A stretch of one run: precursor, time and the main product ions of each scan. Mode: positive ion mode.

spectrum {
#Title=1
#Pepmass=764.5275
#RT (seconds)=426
| 764.5269 | 100 |
| 762.5048 | 1 |
| 762.2586 | 1 |
| 762.0117 | 1 |
| 761.7581 | 1 |
| 751.0017 | 1 |
| 750.7515 | 1 |
| 745.8473 | 1 |
| 745.5172 | 1 |
| 745.1790 | 2 |
| 744.8431 | 2 |
| 685.4393 | 1 |
| 496.3275 | 1 |
| 467.3027 | 1 |
}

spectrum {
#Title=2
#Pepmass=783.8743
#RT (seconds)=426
| 783.8745 | 100 |
| 780.5327 | 5 |
| 780.2770 | 3 |
| 765.5200 | 12 |
| 765.2642 | 5 |
| 765.1976 | 13 |
| 765.0140 | 5 |
| 764.8614 | 28 |
| 764.5273 | 49 |
| 764.1925 | 51 |
| 740.2426 | 3 |
| 739.9979 | 5 |
| 739.7486 | 7 |
| 739.4960 | 5 |
}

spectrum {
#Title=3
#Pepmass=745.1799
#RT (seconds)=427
| 745.1789 | 100 |
| 743.5001 | 5 |
| 743.2509 | 3 |
| 743.0023 | 2 |
| 729.7408 | 2 |
| 728.9915 | 4 |
| 728.7329 | 4 |
| 728.4899 | 3 |
| 703.4764 | 3 |
| 703.2197 | 2 |
| 700.8092 | 4 |
| 700.4820 | 3 |
| 700.1462 | 3 |
| 184.8669 | 2 |
}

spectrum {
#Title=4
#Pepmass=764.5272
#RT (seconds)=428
| 764.5262 | 100 |
| 762.4992 | 1 |
| 762.0084 | 1 |
| 761.7553 | 1 |
| 750.7571 | 1 |
| 745.1809 | 2 |
| 744.8434 | 2 |
| 685.4384 | 1 |
| 525.3463 | 1 |
| 467.3051 | 1 |
| 447.2877 | 1 |
| 438.2808 | 1 |
| 409.2588 | 1 |
| 389.2398 | 1 |
}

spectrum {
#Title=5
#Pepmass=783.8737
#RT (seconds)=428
| 783.8747 | 100 |
| 780.5234 | 4 |
| 780.2703 | 4 |
| 780.2039 | 4 |
| 765.5268 | 10 |
| 765.2626 | 5 |
| 765.1949 | 18 |
| 764.8602 | 30 |
| 764.5259 | 45 |
| 764.1917 | 43 |
| 740.2483 | 4 |
| 739.9984 | 7 |
| 739.7451 | 8 |
| 739.4949 | 4 |
}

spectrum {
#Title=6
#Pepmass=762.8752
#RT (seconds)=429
| 759.8581 | 57 |
| 745.1793 | 100 |
| 744.8467 | 86 |
| 740.0015 | 83 |
| 739.4962 | 54 |
| 714.4762 | 52 |
| 714.2311 | 56 |
| 700.8156 | 73 |
| 700.4802 | 61 |
| 685.4366 | 65 |
| 554.3687 | 54 |
| 467.3036 | 74 |
| 438.2801 | 58 |
| 389.2444 | 52 |
}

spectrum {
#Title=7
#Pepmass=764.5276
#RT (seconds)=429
| 764.5271 | 100 |
| 762.2630 | 1 |
| 762.0149 | 1 |
| 745.5096 | 1 |
| 745.1769 | 1 |
| 744.8423 | 1 |
| 700.8195 | 1 |
| 700.4837 | 1 |
| 685.4367 | 1 |
| 496.3243 | 1 |
| 467.3023 | 1 |
| 447.2883 | 1 |
| 438.2790 | 1 |
| 409.2593 | 1 |
}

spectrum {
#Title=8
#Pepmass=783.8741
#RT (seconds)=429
| 783.8744 | 100 |
| 780.5253 | 4 |
| 780.2762 | 3 |
| 765.5232 | 11 |
| 765.2631 | 5 |
| 765.1952 | 14 |
| 765.0186 | 4 |
| 764.8618 | 31 |
| 764.5272 | 49 |
| 764.1917 | 44 |
| 740.2487 | 4 |
| 739.9965 | 8 |
| 739.7471 | 10 |
| 739.4970 | 6 |
}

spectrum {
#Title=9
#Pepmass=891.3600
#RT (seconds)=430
| 891.3588 | 100 |
| 889.6064 | 3 |
| 849.8212 | 3 |
| 849.5730 | 5 |
| 849.3157 | 5 |
| 847.2475 | 3 |
| 842.5754 | 3 |
| 827.5554 | 3 |
| 812.7924 | 3 |
| 783.8722 | 3 |
| 783.5385 | 3 |
| 764.5287 | 6 |
| 764.1912 | 4 |
| 415.1357 | 5 |
}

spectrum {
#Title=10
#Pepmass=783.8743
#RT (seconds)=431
| 783.8748 | 100 |
| 780.2756 | 3 |
| 765.7678 | 4 |
| 765.5256 | 9 |
| 765.2638 | 6 |
| 765.1965 | 12 |
| 765.0167 | 3 |
| 764.8625 | 28 |
| 764.5266 | 47 |
| 764.1934 | 42 |
| 740.2498 | 5 |
| 739.9995 | 7 |
| 739.7468 | 7 |
| 739.4975 | 4 |
}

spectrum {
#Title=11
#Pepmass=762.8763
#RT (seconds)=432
| 759.8470 | 67 |
| 759.5259 | 72 |
| 744.8460 | 83 |
| 740.2479 | 58 |
| 739.9936 | 100 |
| 739.7478 | 79 |
| 700.8184 | 68 |
| 700.4838 | 91 |
| 700.1498 | 81 |
| 685.4428 | 90 |
| 679.4640 | 60 |
| 467.3045 | 55 |
| 447.2848 | 61 |
| 409.2576 | 62 |
}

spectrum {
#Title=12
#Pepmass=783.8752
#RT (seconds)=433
| 783.8748 | 100 |
| 782.1891 | 4 |
| 781.1906 | 4 |
| 780.2044 | 3 |
| 765.7676 | 3 |
| 765.5240 | 10 |
| 765.2656 | 5 |
| 765.1953 | 13 |
| 764.8621 | 30 |
| 764.5273 | 46 |
| 764.1926 | 40 |
| 739.9969 | 5 |
| 739.7437 | 6 |
| 739.4990 | 3 |
}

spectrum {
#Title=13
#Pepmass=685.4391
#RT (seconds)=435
| 685.4380 | 100 |
| 683.4479 | 1 |
| 520.2589 | 2 |
| 519.2570 | 5 |
| 346.7748 | 1 |
| 228.9653 | 1 |
| 186.9718 | 1 |
| 184.8659 | 2 |
| 162.8819 | 1 |
| 148.8952 | 1 |
| 104.9579 | 1 |
}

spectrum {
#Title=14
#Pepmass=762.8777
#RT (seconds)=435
| 759.8508 | 54 |
| 759.1827 | 58 |
| 740.0011 | 59 |
| 739.7500 | 80 |
| 739.4999 | 59 |
| 728.9941 | 55 |
| 700.8129 | 59 |
| 700.4788 | 100 |
| 700.1419 | 71 |
| 685.4375 | 95 |
| 496.3276 | 59 |
| 467.3025 | 59 |
| 409.2563 | 56 |
| 389.2430 | 63 |
}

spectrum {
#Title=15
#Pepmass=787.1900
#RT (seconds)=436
| 785.2111 | 6 |
| 784.8787 | 17 |
| 784.5438 | 34 |
| 784.2099 | 70 |
| 783.8744 | 100 |
| 783.5399 | 61 |
| 783.2040 | 5 |
| 765.8663 | 3 |
| 765.5278 | 9 |
| 765.1954 | 21 |
| 764.8615 | 39 |
| 764.5276 | 53 |
| 764.1920 | 43 |
| 739.9980 | 2 |
}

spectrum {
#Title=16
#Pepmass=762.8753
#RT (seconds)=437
| 759.5143 | 68 |
| 740.2478 | 78 |
| 739.7477 | 92 |
| 739.4973 | 70 |
| 728.7376 | 68 |
| 700.8134 | 76 |
| 700.4792 | 99 |
| 700.1456 | 81 |
| 685.4394 | 82 |
| 525.3458 | 98 |
| 496.3268 | 93 |
| 438.2803 | 100 |
| 175.1070 | 81 |
| 117.0576 | 62 |
}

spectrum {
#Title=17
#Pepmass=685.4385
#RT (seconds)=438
| 685.4371 | 100 |
| 683.4611 | 1 |
| 682.1346 | 1 |
| 681.8049 | 1 |
| 520.2629 | 2 |
| 519.2587 | 4 |
| 268.9791 | 1 |
| 266.8766 | 1 |
| 254.9681 | 1 |
| 228.9636 | 1 |
| 186.9720 | 1 |
| 185.8657 | 1 |
| 184.8636 | 3 |
| 104.9559 | 2 |
}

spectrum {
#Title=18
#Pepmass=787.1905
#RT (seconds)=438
| 785.2102 | 6 |
| 784.8778 | 15 |
| 784.5445 | 37 |
| 784.2092 | 70 |
| 783.8743 | 100 |
| 783.5397 | 66 |
| 783.2034 | 3 |
| 765.8651 | 2 |
| 765.5292 | 9 |
| 765.1953 | 16 |
| 764.8615 | 33 |
| 764.5272 | 51 |
| 764.1917 | 41 |
| 739.7465 | 3 |
}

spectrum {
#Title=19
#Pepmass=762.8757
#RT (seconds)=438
| 759.5046 | 61 |
| 759.1774 | 54 |
| 739.9980 | 82 |
| 739.7428 | 54 |
| 739.4992 | 60 |
| 700.4809 | 88 |
| 700.1447 | 100 |
| 685.4357 | 90 |
| 505.3295 | 58 |
| 496.3228 | 57 |
| 467.3019 | 71 |
| 447.2846 | 50 |
| 438.2803 | 73 |
| 409.2607 | 61 |
}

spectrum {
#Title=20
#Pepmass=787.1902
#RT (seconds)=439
| 785.2098 | 5 |
| 784.8787 | 13 |
| 784.5443 | 36 |
| 784.2084 | 67 |
| 783.8751 | 100 |
| 783.5400 | 62 |
| 783.1996 | 4 |
| 765.8630 | 2 |
| 765.5267 | 9 |
| 765.1959 | 15 |
| 764.8615 | 32 |
| 764.5267 | 48 |
| 764.1927 | 40 |
| 739.7431 | 2 |
}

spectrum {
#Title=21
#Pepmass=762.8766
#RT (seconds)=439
| 759.5188 | 49 |
| 743.5099 | 52 |
| 739.9975 | 68 |
| 739.7455 | 71 |
| 700.8126 | 51 |
| 700.4832 | 100 |
| 685.4359 | 71 |
| 525.3441 | 60 |
| 467.3038 | 67 |
| 447.2849 | 53 |
| 438.2805 | 60 |
| 409.2568 | 60 |
| 389.2428 | 49 |
| 380.2367 | 56 |
}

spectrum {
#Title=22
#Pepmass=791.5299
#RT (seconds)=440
| 791.5331 | 7 |
| 788.2785 | 4 |
| 788.0253 | 4 |
| 776.7664 | 4 |
| 776.5211 | 8 |
| 776.2684 | 12 |
| 765.8679 | 11 |
| 765.5287 | 33 |
| 765.1969 | 65 |
| 764.8611 | 75 |
| 764.5256 | 100 |
| 764.1920 | 73 |
| 754.7566 | 4 |
| 754.5060 | 4 |
}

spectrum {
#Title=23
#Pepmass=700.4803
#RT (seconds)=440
| 700.4797 | 100 |
| 698.9772 | 3 |
| 697.4621 | 3 |
| 695.2255 | 1 |
| 684.9415 | 1 |
| 371.2281 | 1 |
| 366.8103 | 1 |
| 284.7996 | 2 |
| 268.9828 | 3 |
| 228.9639 | 2 |
| 186.9713 | 4 |
| 172.9522 | 2 |
| 157.0937 | 3 |
| 80.9896 | 2 |
}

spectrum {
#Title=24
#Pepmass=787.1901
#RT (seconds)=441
| 785.2105 | 5 |
| 784.8782 | 16 |
| 784.5439 | 34 |
| 784.2090 | 69 |
| 783.8748 | 100 |
| 783.5395 | 62 |
| 783.2036 | 4 |
| 765.5300 | 8 |
| 765.2599 | 3 |
| 765.1968 | 16 |
| 764.8608 | 33 |
| 764.5272 | 45 |
| 764.1917 | 38 |
| 739.7477 | 2 |
}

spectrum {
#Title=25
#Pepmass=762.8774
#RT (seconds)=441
| 759.5140 | 100 |
| 739.7455 | 74 |
| 728.7404 | 63 |
| 700.8130 | 61 |
| 700.4789 | 78 |
| 700.1506 | 96 |
| 685.4395 | 78 |
| 554.3698 | 54 |
| 525.3488 | 60 |
| 496.3259 | 65 |
| 467.3004 | 54 |
| 447.2853 | 55 |
| 438.2848 | 57 |
| 409.2575 | 60 |
}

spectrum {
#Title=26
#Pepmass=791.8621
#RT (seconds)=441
| 788.8691 | 4 |
| 788.5311 | 6 |
| 788.0254 | 4 |
| 776.7703 | 5 |
| 776.5208 | 9 |
| 776.2737 | 9 |
| 765.8620 | 9 |
| 765.5309 | 32 |
| 765.1965 | 52 |
| 764.8618 | 81 |
| 764.5264 | 100 |
| 764.1907 | 80 |
| 754.7595 | 6 |
| 754.2597 | 6 |
}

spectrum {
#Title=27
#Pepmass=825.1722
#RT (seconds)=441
| 802.8881 | 5 |
| 802.0370 | 4 |
| 801.7858 | 4 |
| 784.2095 | 7 |
| 783.8730 | 9 |
| 783.5379 | 5 |
| 779.7699 | 4 |
| 776.7726 | 4 |
| 765.8643 | 5 |
| 765.5295 | 20 |
| 765.1970 | 36 |
| 764.8597 | 69 |
| 764.5274 | 100 |
| 764.1931 | 76 |
}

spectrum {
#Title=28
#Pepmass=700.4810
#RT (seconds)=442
| 700.4785 | 100 |
| 698.9773 | 4 |
| 698.4727 | 3 |
| 696.9777 | 2 |
| 685.2046 | 2 |
| 681.4499 | 2 |
| 677.7084 | 2 |
| 346.7815 | 3 |
| 228.9633 | 3 |
| 186.9688 | 3 |
| 184.8640 | 3 |
| 176.0422 | 2 |
| 157.0944 | 4 |
| 104.9588 | 1 |
}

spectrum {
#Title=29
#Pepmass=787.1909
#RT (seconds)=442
| 785.2144 | 5 |
| 784.8780 | 16 |
| 784.5444 | 36 |
| 784.2095 | 68 |
| 783.8754 | 100 |
| 783.5399 | 66 |
| 783.2051 | 4 |
| 765.5280 | 8 |
| 765.2641 | 2 |
| 765.1959 | 14 |
| 764.8619 | 27 |
| 764.5277 | 46 |
| 764.1933 | 37 |
}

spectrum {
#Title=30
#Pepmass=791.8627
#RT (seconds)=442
| 788.8712 | 5 |
| 788.5269 | 5 |
| 776.7705 | 4 |
| 776.5215 | 8 |
| 776.2735 | 10 |
| 766.1987 | 5 |
| 765.8633 | 14 |
| 765.5295 | 29 |
| 765.1973 | 47 |
| 764.8608 | 65 |
| 764.5265 | 100 |
| 764.1934 | 84 |
| 754.5115 | 6 |
| 754.2627 | 7 |
}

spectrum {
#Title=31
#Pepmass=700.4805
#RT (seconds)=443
| 700.4806 | 100 |
| 697.1462 | 2 |
| 685.1996 | 2 |
| 684.9523 | 3 |
| 519.2556 | 3 |
| 459.1928 | 2 |
| 366.8078 | 1 |
| 349.9656 | 2 |
| 268.9783 | 2 |
| 266.8776 | 3 |
| 254.9665 | 2 |
| 228.9614 | 1 |
| 214.9495 | 2 |
| 157.0949 | 2 |
}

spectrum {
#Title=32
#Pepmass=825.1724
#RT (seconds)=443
| 803.5547 | 4 |
| 803.2191 | 5 |
| 798.8876 | 5 |
| 790.7798 | 4 |
| 784.2063 | 5 |
| 783.8724 | 8 |
| 783.5430 | 7 |
| 779.7775 | 5 |
| 765.8637 | 8 |
| 765.5286 | 17 |
| 765.1956 | 39 |
| 764.8605 | 72 |
| 764.5266 | 100 |
| 764.1929 | 83 |
}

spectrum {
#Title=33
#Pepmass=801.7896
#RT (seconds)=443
| 801.7897 | 71 |
| 799.5588 | 19 |
| 799.2201 | 38 |
| 798.8846 | 77 |
| 798.5486 | 100 |
| 798.2164 | 73 |
| 784.5403 | 24 |
| 784.2112 | 43 |
| 783.8739 | 80 |
| 783.5383 | 69 |
| 783.2073 | 18 |
| 765.5160 | 19 |
| 765.2626 | 19 |
| 764.1950 | 15 |
}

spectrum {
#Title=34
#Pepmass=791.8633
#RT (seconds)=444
| 788.5258 | 4 |
| 788.0287 | 5 |
| 776.7739 | 6 |
| 776.5242 | 6 |
| 776.0220 | 6 |
| 765.8640 | 12 |
| 765.5291 | 30 |
| 765.1969 | 48 |
| 764.8638 | 70 |
| 764.5273 | 100 |
| 764.1929 | 84 |
| 754.5098 | 6 |
| 754.2568 | 7 |
| 754.0086 | 5 |
}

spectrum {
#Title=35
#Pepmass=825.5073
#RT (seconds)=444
| 803.5559 | 4 |
| 803.2255 | 4 |
| 802.8878 | 7 |
| 790.7875 | 4 |
| 784.2061 | 5 |
| 783.8758 | 11 |
| 783.5416 | 12 |
| 779.7759 | 4 |
| 765.8669 | 5 |
| 765.5283 | 16 |
| 765.1974 | 31 |
| 764.8632 | 70 |
| 764.5277 | 100 |
| 764.1935 | 77 |
}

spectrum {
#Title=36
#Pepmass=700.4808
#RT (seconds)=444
| 700.4792 | 100 |
| 698.4871 | 3 |
| 697.4644 | 3 |
| 697.1469 | 2 |
| 696.9684 | 4 |
| 696.4703 | 2 |
| 686.4617 | 2 |
| 685.2090 | 2 |
| 677.7048 | 2 |
| 268.9821 | 2 |
| 266.8737 | 2 |
| 228.9651 | 2 |
| 186.9714 | 6 |
| 157.0947 | 2 |
}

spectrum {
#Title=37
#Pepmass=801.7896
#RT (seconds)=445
| 801.7877 | 68 |
| 799.5515 | 20 |
| 799.2244 | 35 |
| 798.8856 | 71 |
| 798.5498 | 100 |
| 798.2169 | 62 |
| 784.5439 | 25 |
| 784.2093 | 57 |
| 783.8752 | 74 |
| 783.5416 | 73 |
| 765.5170 | 20 |
| 765.2665 | 24 |
| 764.5220 | 21 |
| 754.5098 | 14 |
}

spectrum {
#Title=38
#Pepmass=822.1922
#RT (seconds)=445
| 802.0396 | 6 |
| 801.7911 | 6 |
| 798.8870 | 5 |
| 798.5462 | 5 |
| 798.2151 | 6 |
| 779.7770 | 4 |
| 776.5248 | 4 |
| 776.2715 | 4 |
| 765.8599 | 4 |
| 765.5300 | 13 |
| 765.1967 | 32 |
| 764.8621 | 62 |
| 764.5274 | 100 |
| 764.1927 | 75 |
}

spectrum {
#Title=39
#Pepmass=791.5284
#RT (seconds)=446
| 791.5341 | 15 |
| 788.5305 | 6 |
| 788.0222 | 5 |
| 787.7783 | 5 |
| 776.5229 | 4 |
| 776.2675 | 4 |
| 765.8673 | 15 |
| 765.5303 | 33 |
| 765.1952 | 78 |
| 764.8615 | 77 |
| 764.5268 | 100 |
| 764.1927 | 72 |
| 754.7596 | 6 |
| 754.5074 | 5 |
}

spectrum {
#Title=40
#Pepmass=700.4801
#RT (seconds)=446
| 700.4784 | 100 |
| 698.4744 | 4 |
| 696.9636 | 2 |
| 684.9564 | 4 |
| 663.4401 | 2 |
| 371.2329 | 2 |
| 268.9844 | 2 |
| 228.9581 | 2 |
| 214.9434 | 2 |
| 186.9713 | 3 |
| 184.8642 | 3 |
| 172.9539 | 2 |
| 157.0924 | 4 |
| 104.9560 | 2 |
}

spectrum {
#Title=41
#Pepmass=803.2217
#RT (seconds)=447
| 803.2194 | 83 |
| 801.5391 | 33 |
| 799.8868 | 10 |
| 799.5488 | 11 |
| 784.8748 | 15 |
| 784.5422 | 34 |
| 784.2093 | 52 |
| 783.8743 | 99 |
| 783.5392 | 100 |
| 783.2018 | 18 |
| 782.8679 | 13 |
| 765.5151 | 20 |
| 765.2679 | 16 |
| 764.5266 | 11 |
}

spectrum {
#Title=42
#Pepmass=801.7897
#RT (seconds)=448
| 801.7890 | 52 |
| 799.5459 | 19 |
| 799.2175 | 37 |
| 798.8827 | 69 |
| 798.5501 | 100 |
| 798.2149 | 66 |
| 784.5443 | 21 |
| 784.2097 | 53 |
| 783.8746 | 82 |
| 783.5377 | 79 |
| 765.5146 | 18 |
| 765.2649 | 18 |
| 764.5253 | 13 |
| 754.5068 | 13 |
}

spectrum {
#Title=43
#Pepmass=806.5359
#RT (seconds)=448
| 803.8910 | 36 |
| 803.5551 | 70 |
| 803.2220 | 98 |
| 802.8869 | 64 |
| 784.5452 | 37 |
| 784.2106 | 70 |
| 783.8743 | 95 |
| 783.5402 | 100 |
| 783.2040 | 19 |
| 765.5166 | 24 |
| 765.2646 | 23 |
| 764.8594 | 25 |
| 764.5265 | 42 |
| 764.1926 | 36 |
}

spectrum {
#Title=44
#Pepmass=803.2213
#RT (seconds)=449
| 803.2227 | 100 |
| 801.5386 | 38 |
| 799.5526 | 13 |
| 784.8747 | 11 |
| 784.5453 | 25 |
| 784.2097 | 43 |
| 783.8747 | 89 |
| 783.5394 | 72 |
| 783.2004 | 16 |
| 765.7693 | 10 |
| 765.5193 | 14 |
| 765.2665 | 21 |
| 765.0187 | 10 |
| 764.5334 | 12 |
}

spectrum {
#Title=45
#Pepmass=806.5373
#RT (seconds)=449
| 804.2264 | 16 |
| 803.8925 | 36 |
| 803.5561 | 78 |
| 803.2220 | 100 |
| 802.8879 | 73 |
| 784.5452 | 34 |
| 784.2100 | 64 |
| 783.8746 | 100 |
| 783.5398 | 98 |
| 783.2017 | 17 |
| 765.5154 | 20 |
| 765.2660 | 19 |
| 764.5275 | 32 |
| 764.1917 | 25 |
}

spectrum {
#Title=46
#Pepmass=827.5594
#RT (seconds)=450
| 827.5615 | 27 |
| 803.8903 | 10 |
| 803.5547 | 15 |
| 803.2218 | 22 |
| 802.8880 | 20 |
| 791.0328 | 9 |
| 784.2089 | 23 |
| 783.8762 | 39 |
| 783.5398 | 27 |
| 765.5277 | 16 |
| 765.1942 | 41 |
| 764.8630 | 63 |
| 764.5262 | 100 |
| 764.1936 | 72 |
}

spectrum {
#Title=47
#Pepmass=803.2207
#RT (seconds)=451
| 803.2215 | 100 |
| 801.5389 | 27 |
| 799.5499 | 13 |
| 784.8764 | 12 |
| 784.5413 | 23 |
| 784.2081 | 48 |
| 783.8747 | 69 |
| 783.5408 | 70 |
| 783.2007 | 9 |
| 782.8700 | 11 |
| 765.5157 | 14 |
| 765.2692 | 10 |
| 764.5251 | 9 |
| 764.1931 | 10 |
}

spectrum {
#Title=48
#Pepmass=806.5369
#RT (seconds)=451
| 804.2260 | 20 |
| 803.8901 | 35 |
| 803.5551 | 68 |
| 803.2218 | 100 |
| 802.8865 | 71 |
| 784.5430 | 32 |
| 784.2091 | 60 |
| 783.8745 | 90 |
| 783.5388 | 86 |
| 765.5170 | 16 |
| 765.2633 | 15 |
| 764.8622 | 13 |
| 764.5275 | 20 |
| 764.1909 | 20 |
}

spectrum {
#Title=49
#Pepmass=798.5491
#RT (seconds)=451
| 798.5497 | 100 |
| 783.8773 | 12 |
| 783.5419 | 9 |
| 780.2746 | 11 |
| 780.0214 | 15 |
| 779.7734 | 10 |
| 779.5284 | 9 |
| 774.1930 | 8 |
| 773.8618 | 11 |
| 765.5133 | 9 |
| 754.7617 | 14 |
| 754.5071 | 27 |
| 754.2578 | 23 |
| 754.0122 | 11 |
}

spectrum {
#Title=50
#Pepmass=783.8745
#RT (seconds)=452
| 783.8740 | 100 |
| 780.7806 | 1 |
| 780.5229 | 2 |
| 780.2755 | 3 |
| 780.0255 | 2 |
| 765.7665 | 2 |
| 765.5212 | 4 |
| 765.2643 | 4 |
| 765.1974 | 4 |
| 765.0179 | 2 |
| 764.8591 | 8 |
| 764.5256 | 14 |
| 764.1934 | 13 |
| 525.3467 | 1 |
}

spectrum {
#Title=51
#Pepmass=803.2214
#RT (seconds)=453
| 803.2230 | 100 |
| 801.5408 | 22 |
| 799.5490 | 6 |
| 784.8765 | 10 |
| 784.5401 | 22 |
| 784.2106 | 42 |
| 783.8740 | 80 |
| 783.5380 | 70 |
| 783.2022 | 13 |
| 782.8672 | 9 |
| 765.7693 | 8 |
| 765.5157 | 11 |
| 765.2639 | 11 |
| 765.0129 | 6 |
}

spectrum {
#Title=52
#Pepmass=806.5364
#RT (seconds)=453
| 804.2219 | 15 |
| 803.8903 | 39 |
| 803.5564 | 71 |
| 803.2206 | 100 |
| 802.8856 | 66 |
| 784.8760 | 11 |
| 784.5415 | 30 |
| 784.2076 | 59 |
| 783.8742 | 85 |
| 783.5396 | 75 |
| 783.2017 | 14 |
| 765.2661 | 13 |
| 764.5263 | 16 |
| 764.1900 | 12 |
}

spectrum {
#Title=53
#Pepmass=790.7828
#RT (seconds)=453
| 790.7795 | 31 |
| 788.8648 | 3 |
| 788.5321 | 3 |
| 787.5242 | 3 |
| 765.8658 | 5 |
| 765.5292 | 14 |
| 765.1939 | 38 |
| 764.8615 | 82 |
| 764.5267 | 100 |
| 764.1912 | 53 |
| 754.7603 | 3 |
| 754.5066 | 6 |
| 754.2590 | 4 |
| 754.0093 | 3 |
}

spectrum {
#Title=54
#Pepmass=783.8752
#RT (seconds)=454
| 783.8754 | 100 |
| 780.7781 | 2 |
| 780.5249 | 2 |
| 780.2772 | 4 |
| 780.0287 | 3 |
| 765.7623 | 2 |
| 765.5221 | 3 |
| 765.2624 | 3 |
| 765.1953 | 3 |
| 765.0155 | 1 |
| 764.8616 | 6 |
| 764.5269 | 11 |
| 764.1931 | 10 |
| 438.2817 | 1 |
}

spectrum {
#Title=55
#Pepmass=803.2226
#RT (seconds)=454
| 803.2231 | 100 |
| 801.5383 | 20 |
| 799.5539 | 6 |
| 784.8782 | 10 |
| 784.5436 | 19 |
| 784.2098 | 43 |
| 783.8757 | 73 |
| 783.5405 | 67 |
| 783.2050 | 8 |
| 782.8624 | 6 |
| 765.5180 | 7 |
| 765.2652 | 8 |
| 765.0137 | 8 |
| 764.5256 | 5 |
}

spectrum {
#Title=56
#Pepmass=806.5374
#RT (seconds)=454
| 804.2273 | 16 |
| 803.8901 | 40 |
| 803.5565 | 71 |
| 803.2232 | 100 |
| 802.8868 | 72 |
| 784.8830 | 11 |
| 784.5443 | 29 |
| 784.2086 | 48 |
| 783.8743 | 79 |
| 783.5414 | 62 |
| 783.2059 | 11 |
| 765.5119 | 12 |
| 764.5277 | 10 |
| 764.1936 | 10 |
}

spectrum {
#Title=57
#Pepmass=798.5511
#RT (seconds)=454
| 798.5518 | 100 |
| 784.2018 | 8 |
| 783.8761 | 9 |
| 780.0255 | 9 |
| 779.7734 | 13 |
| 779.5272 | 11 |
| 774.1917 | 15 |
| 773.8602 | 10 |
| 765.5157 | 9 |
| 765.2684 | 7 |
| 754.7606 | 16 |
| 754.5100 | 21 |
| 754.2582 | 24 |
| 754.0051 | 16 |
}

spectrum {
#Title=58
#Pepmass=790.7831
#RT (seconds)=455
| 790.7825 | 40 |
| 788.5380 | 5 |
| 787.7773 | 3 |
| 765.8652 | 8 |
| 765.5291 | 15 |
| 765.1949 | 36 |
| 764.8621 | 79 |
| 764.5280 | 100 |
| 764.1932 | 51 |
| 754.7638 | 5 |
| 754.5104 | 7 |
| 754.2609 | 7 |
| 754.0004 | 3 |
| 743.7536 | 4 |
}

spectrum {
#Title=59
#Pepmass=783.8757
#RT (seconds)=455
| 783.8751 | 100 |
| 780.7770 | 1 |
| 780.5271 | 3 |
| 780.2768 | 3 |
| 780.0288 | 3 |
| 765.7642 | 2 |
| 765.5173 | 3 |
| 765.2700 | 2 |
| 765.1967 | 3 |
| 765.0121 | 1 |
| 764.8605 | 4 |
| 764.5274 | 8 |
| 764.1940 | 9 |
| 467.3041 | 1 |
}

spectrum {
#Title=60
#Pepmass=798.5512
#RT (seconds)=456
| 798.5512 | 100 |
| 783.8804 | 10 |
| 783.5396 | 12 |
| 780.2775 | 10 |
| 780.0253 | 11 |
| 779.7772 | 14 |
| 779.5281 | 12 |
| 773.8583 | 11 |
| 773.5236 | 10 |
| 755.0091 | 9 |
| 754.7605 | 12 |
| 754.5099 | 24 |
| 754.2570 | 22 |
| 754.0084 | 13 |
}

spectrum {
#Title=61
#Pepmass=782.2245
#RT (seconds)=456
| 780.5234 | 39 |
| 780.2753 | 81 |
| 780.0240 | 79 |
| 779.7753 | 100 |
| 779.5261 | 59 |
| 766.0194 | 17 |
| 765.7659 | 18 |
| 765.5173 | 26 |
| 765.2637 | 25 |
| 765.1993 | 23 |
| 765.0099 | 18 |
| 764.8602 | 42 |
| 764.5271 | 78 |
| 764.1927 | 72 |
}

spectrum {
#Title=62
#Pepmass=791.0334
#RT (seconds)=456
| 791.0336 | 70 |
| 788.5305 | 8 |
| 787.7761 | 6 |
| 787.5329 | 5 |
| 765.8674 | 7 |
| 765.5319 | 23 |
| 765.1956 | 55 |
| 764.8621 | 94 |
| 764.5259 | 100 |
| 764.1912 | 46 |
| 754.7612 | 8 |
| 754.5110 | 9 |
| 754.2557 | 19 |
| 743.5016 | 7 |
}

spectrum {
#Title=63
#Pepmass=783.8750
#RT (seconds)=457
| 783.8740 | 100 |
| 780.7753 | 1 |
| 780.5280 | 2 |
| 780.2753 | 3 |
| 780.0250 | 2 |
| 765.7638 | 1 |
| 765.5162 | 3 |
| 765.2666 | 1 |
| 765.1958 | 2 |
| 765.0135 | 1 |
| 764.8610 | 3 |
| 764.5272 | 6 |
| 764.1937 | 6 |
| 467.3035 | 1 |
}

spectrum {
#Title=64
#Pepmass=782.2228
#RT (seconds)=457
| 780.5286 | 39 |
| 780.2756 | 73 |
| 780.0239 | 90 |
| 779.7754 | 100 |
| 779.5244 | 62 |
| 765.7675 | 24 |
| 765.5174 | 26 |
| 765.2665 | 21 |
| 765.1959 | 21 |
| 765.0126 | 14 |
| 764.8603 | 55 |
| 764.5272 | 85 |
| 764.1921 | 70 |
| 496.3252 | 17 |
}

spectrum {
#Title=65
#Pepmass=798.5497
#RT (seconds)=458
| 798.5508 | 100 |
| 783.8697 | 10 |
| 783.5399 | 10 |
| 780.5266 | 7 |
| 780.2759 | 8 |
| 780.0251 | 12 |
| 779.7744 | 12 |
| 779.5240 | 10 |
| 773.8539 | 8 |
| 765.2679 | 6 |
| 754.7589 | 12 |
| 754.5109 | 21 |
| 754.2563 | 18 |
| 754.0073 | 18 |
}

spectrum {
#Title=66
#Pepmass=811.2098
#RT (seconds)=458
| 791.2847 | 11 |
| 791.0311 | 24 |
| 790.7800 | 18 |
| 785.2108 | 11 |
| 784.8771 | 33 |
| 784.5418 | 49 |
| 784.2081 | 71 |
| 783.8739 | 100 |
| 783.5391 | 88 |
| 765.5183 | 23 |
| 765.2633 | 20 |
| 764.8585 | 18 |
| 764.5278 | 27 |
| 764.1945 | 19 |
}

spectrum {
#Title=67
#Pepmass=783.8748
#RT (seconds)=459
| 783.8741 | 100 |
| 780.5273 | 2 |
| 780.2731 | 2 |
| 780.0250 | 2 |
| 766.0151 | 1 |
| 765.5160 | 2 |
| 765.2653 | 1 |
| 765.1962 | 2 |
| 765.0148 | 1 |
| 764.8613 | 3 |
| 764.5261 | 4 |
| 764.1924 | 4 |
| 525.3492 | 1 |
| 438.2827 | 1 |
}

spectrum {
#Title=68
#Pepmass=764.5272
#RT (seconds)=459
| 764.5264 | 100 |
| 761.7564 | 1 |
| 743.7449 | 1 |
| 743.5032 | 1 |
| 738.8389 | 1 |
| 728.7457 | 1 |
| 722.2321 | 1 |
| 719.4926 | 1 |
| 717.9852 | 2 |
| 700.4811 | 1 |
| 686.4426 | 2 |
| 685.4361 | 7 |
| 447.2867 | 1 |
| 409.2587 | 1 |
}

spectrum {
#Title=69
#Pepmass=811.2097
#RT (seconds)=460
| 791.2808 | 16 |
| 791.0309 | 14 |
| 790.7837 | 18 |
| 790.5273 | 13 |
| 785.2111 | 14 |
| 784.8774 | 29 |
| 784.5433 | 51 |
| 784.2097 | 71 |
| 783.8755 | 100 |
| 783.5398 | 97 |
| 765.5122 | 13 |
| 764.8635 | 13 |
| 764.5264 | 20 |
| 764.1912 | 21 |
}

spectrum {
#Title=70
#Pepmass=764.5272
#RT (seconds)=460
| 764.5280 | 100 |
| 762.0107 | 3 |
| 761.7597 | 2 |
| 761.5080 | 2 |
| 743.9968 | 2 |
| 743.2488 | 2 |
| 739.1719 | 2 |
| 738.8394 | 2 |
| 728.9909 | 2 |
| 686.4395 | 3 |
| 685.4376 | 11 |
| 409.2578 | 2 |
| 380.2390 | 1 |
| 268.9810 | 2 |
}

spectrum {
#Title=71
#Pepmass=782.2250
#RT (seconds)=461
| 780.5233 | 36 |
| 780.2771 | 64 |
| 780.0260 | 89 |
| 779.7747 | 100 |
| 779.5265 | 63 |
| 765.7633 | 16 |
| 765.5176 | 21 |
| 765.2694 | 20 |
| 765.1940 | 13 |
| 765.0104 | 18 |
| 764.8663 | 21 |
| 764.5276 | 38 |
| 764.1931 | 42 |
| 438.2803 | 16 |
}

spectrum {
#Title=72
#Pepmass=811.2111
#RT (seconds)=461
| 807.8800 | 9 |
| 791.0365 | 17 |
| 790.7802 | 20 |
| 785.2120 | 13 |
| 784.8771 | 36 |
| 784.5430 | 56 |
| 784.2092 | 80 |
| 783.8746 | 100 |
| 783.5408 | 87 |
| 768.7623 | 8 |
| 765.5182 | 11 |
| 764.8632 | 12 |
| 764.5273 | 12 |
| 764.1915 | 11 |
}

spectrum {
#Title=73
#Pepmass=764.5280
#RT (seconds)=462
| 764.5273 | 100 |
| 761.4973 | 2 |
| 743.7462 | 2 |
| 743.5034 | 2 |
| 743.2562 | 2 |
| 739.1750 | 3 |
| 738.8539 | 2 |
| 734.4938 | 2 |
| 728.7394 | 2 |
| 721.7331 | 3 |
| 719.4943 | 3 |
| 686.4423 | 4 |
| 685.4366 | 14 |
| 409.2589 | 2 |
}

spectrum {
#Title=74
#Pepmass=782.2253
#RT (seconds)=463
| 780.5280 | 35 |
| 780.2761 | 69 |
| 780.0283 | 100 |
| 779.7774 | 85 |
| 779.5252 | 53 |
| 778.8670 | 10 |
| 765.5137 | 14 |
| 765.2660 | 12 |
| 764.8610 | 13 |
| 764.5292 | 26 |
| 764.1909 | 22 |
| 467.3045 | 15 |
| 438.2840 | 12 |
| 409.2558 | 10 |
}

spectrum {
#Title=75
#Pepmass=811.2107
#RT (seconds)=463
| 791.5306 | 7 |
| 791.2847 | 9 |
| 791.0324 | 10 |
| 790.7809 | 12 |
| 790.5361 | 10 |
| 785.2086 | 12 |
| 784.8797 | 31 |
| 784.5436 | 45 |
| 784.2090 | 67 |
| 783.8760 | 100 |
| 783.5410 | 87 |
| 765.2670 | 8 |
| 764.5317 | 9 |
| 764.1939 | 8 |
}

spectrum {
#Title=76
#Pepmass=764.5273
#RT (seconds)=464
| 764.5280 | 100 |
| 761.7554 | 2 |
| 761.5051 | 3 |
| 761.4261 | 2 |
| 743.7517 | 3 |
| 743.2488 | 2 |
| 739.1765 | 3 |
| 719.4947 | 3 |
| 717.7321 | 3 |
| 686.4466 | 6 |
| 685.4376 | 16 |
| 467.2991 | 2 |
| 268.9813 | 2 |
| 104.9573 | 2 |
}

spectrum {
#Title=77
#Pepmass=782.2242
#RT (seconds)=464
| 780.5283 | 37 |
| 780.2772 | 58 |
| 780.0266 | 100 |
| 779.7755 | 84 |
| 779.5273 | 57 |
| 778.5345 | 13 |
| 765.5163 | 10 |
| 765.2682 | 10 |
| 764.5288 | 17 |
| 764.1937 | 24 |
| 743.5004 | 10 |
| 743.2485 | 10 |
| 467.3014 | 15 |
| 438.2804 | 13 |
}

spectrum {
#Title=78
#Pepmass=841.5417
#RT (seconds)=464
| 838.8221 | 2 |
| 838.5685 | 4 |
| 838.3156 | 3 |
| 827.3098 | 2 |
| 818.2346 | 3 |
| 817.9005 | 2 |
| 785.2151 | 4 |
| 784.8768 | 12 |
| 784.5443 | 30 |
| 784.2098 | 61 |
| 783.8756 | 100 |
| 783.5403 | 76 |
| 783.2062 | 3 |
| 782.8713 | 3 |
}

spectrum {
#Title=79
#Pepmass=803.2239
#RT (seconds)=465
| 803.2224 | 100 |
| 801.5424 | 4 |
| 799.5531 | 4 |
| 790.7820 | 3 |
| 785.2123 | 2 |
| 784.8768 | 6 |
| 784.5463 | 17 |
| 784.2112 | 32 |
| 783.8752 | 55 |
| 783.5405 | 49 |
| 780.0311 | 3 |
| 779.7716 | 3 |
| 779.5271 | 2 |
| 754.5055 | 3 |
}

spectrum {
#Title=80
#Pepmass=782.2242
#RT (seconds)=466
| 780.5333 | 38 |
| 780.2764 | 73 |
| 780.0268 | 77 |
| 779.7755 | 100 |
| 779.5261 | 47 |
| 778.8690 | 10 |
| 765.5167 | 11 |
| 764.5280 | 10 |
| 764.1923 | 15 |
| 496.3258 | 12 |
| 467.3048 | 9 |
| 447.2902 | 10 |
| 438.2770 | 11 |
| 409.2594 | 10 |
}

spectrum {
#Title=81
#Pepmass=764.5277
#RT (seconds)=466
| 764.5272 | 100 |
| 761.7632 | 3 |
| 761.4355 | 5 |
| 744.0007 | 6 |
| 743.5070 | 4 |
| 743.2500 | 3 |
| 742.9979 | 4 |
| 739.1698 | 4 |
| 738.8420 | 3 |
| 721.7262 | 3 |
| 719.8251 | 3 |
| 686.4412 | 10 |
| 685.4388 | 28 |
| 186.9707 | 3 |
}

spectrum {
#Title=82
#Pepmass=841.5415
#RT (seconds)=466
| 838.3135 | 5 |
| 827.5545 | 3 |
| 827.3116 | 4 |
| 818.2346 | 4 |
| 817.8961 | 3 |
| 817.5647 | 3 |
| 805.2958 | 3 |
| 785.2128 | 5 |
| 784.8776 | 15 |
| 784.5449 | 35 |
| 784.2097 | 64 |
| 783.8761 | 100 |
| 783.5405 | 74 |
| 783.2003 | 3 |
}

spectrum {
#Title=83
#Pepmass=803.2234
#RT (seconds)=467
| 803.2233 | 100 |
| 801.5389 | 4 |
| 799.5552 | 4 |
| 799.2161 | 2 |
| 790.5297 | 2 |
| 785.2092 | 2 |
| 784.8779 | 8 |
| 784.5461 | 16 |
| 784.2112 | 32 |
| 783.8760 | 56 |
| 783.5412 | 51 |
| 780.0296 | 2 |
| 779.7822 | 2 |
| 754.2587 | 2 |
}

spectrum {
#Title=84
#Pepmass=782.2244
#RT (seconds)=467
| 780.5338 | 42 |
| 780.2771 | 60 |
| 780.0273 | 86 |
| 779.7776 | 100 |
| 779.5263 | 49 |
| 765.5162 | 9 |
| 765.2694 | 10 |
| 764.1918 | 11 |
| 743.2559 | 8 |
| 496.3227 | 10 |
| 467.3026 | 10 |
| 447.2870 | 10 |
| 186.0995 | 10 |
| 117.0567 | 9 |
}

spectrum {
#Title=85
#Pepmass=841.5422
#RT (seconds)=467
| 838.8156 | 3 |
| 838.5747 | 3 |
| 838.3127 | 3 |
| 818.2314 | 3 |
| 817.9017 | 4 |
| 817.5651 | 4 |
| 785.5439 | 2 |
| 785.2129 | 5 |
| 784.8778 | 15 |
| 784.5457 | 31 |
| 784.2101 | 63 |
| 783.8761 | 100 |
| 783.5414 | 77 |
| 783.2036 | 2 |
}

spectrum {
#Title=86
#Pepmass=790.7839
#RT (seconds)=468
| 790.7827 | 100 |
| 788.8708 | 11 |
| 787.5365 | 18 |
| 765.1995 | 25 |
| 764.8588 | 26 |
| 764.5278 | 33 |
| 764.1914 | 21 |
| 754.7695 | 9 |
| 754.5057 | 11 |
| 754.2589 | 19 |
| 754.0095 | 16 |
| 743.7437 | 8 |
| 743.4910 | 8 |
| 743.2553 | 14 |
}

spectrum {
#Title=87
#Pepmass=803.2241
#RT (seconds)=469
| 803.2228 | 100 |
| 801.5417 | 3 |
| 799.5581 | 3 |
| 790.7809 | 2 |
| 785.2194 | 2 |
| 784.8803 | 6 |
| 784.5438 | 14 |
| 784.2111 | 31 |
| 783.8757 | 50 |
| 783.5410 | 45 |
| 779.7781 | 2 |
| 779.5257 | 2 |
| 754.7614 | 2 |
| 754.2644 | 2 |
}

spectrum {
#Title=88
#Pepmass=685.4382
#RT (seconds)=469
| 685.4375 | 100 |
| 683.4297 | 1 |
| 683.3516 | 1 |
| 682.1395 | 1 |
| 681.8059 | 1 |
| 648.3727 | 1 |
| 647.3659 | 1 |
| 520.2578 | 1 |
| 519.2565 | 3 |
| 268.9854 | 1 |
| 186.9700 | 1 |
| 184.8671 | 1 |
| 176.0380 | 1 |
| 104.9554 | 1 |
}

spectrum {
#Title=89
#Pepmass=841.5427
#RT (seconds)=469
| 827.5612 | 2 |
| 827.3108 | 2 |
| 818.2353 | 3 |
| 817.8984 | 4 |
| 817.5622 | 4 |
| 805.5380 | 2 |
| 803.2120 | 2 |
| 791.5338 | 2 |
| 785.2170 | 6 |
| 784.8773 | 14 |
| 784.5445 | 35 |
| 784.2095 | 61 |
| 783.8755 | 100 |
| 783.5413 | 82 |
}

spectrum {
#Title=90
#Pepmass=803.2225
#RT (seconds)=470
| 803.2216 | 100 |
| 801.5393 | 2 |
| 799.5491 | 2 |
| 799.2225 | 2 |
| 791.2861 | 2 |
| 785.2075 | 2 |
| 784.8789 | 6 |
| 784.5433 | 14 |
| 784.2108 | 25 |
| 783.8754 | 48 |
| 783.5397 | 47 |
| 780.2775 | 3 |
| 780.0243 | 2 |
| 779.7756 | 3 |
}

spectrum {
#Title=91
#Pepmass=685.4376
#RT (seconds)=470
| 685.4376 | 100 |
| 666.7059 | 1 |
| 647.3654 | 2 |
| 608.4166 | 1 |
| 520.2653 | 1 |
| 519.2585 | 4 |
| 268.9818 | 1 |
| 254.9632 | 1 |
| 186.9685 | 1 |
| 176.0378 | 1 |
| 104.9545 | 1 |
}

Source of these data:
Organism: Paenibacillus
Instrument: impact HD
Study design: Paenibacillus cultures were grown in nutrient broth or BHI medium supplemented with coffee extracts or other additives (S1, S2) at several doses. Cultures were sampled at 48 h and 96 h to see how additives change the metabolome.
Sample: medium: Nutrient Broth; time: 96 h; material: bacterial culture extract
Dataset: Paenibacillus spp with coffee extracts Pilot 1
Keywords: Paenibacillus, Coffee
MassIVE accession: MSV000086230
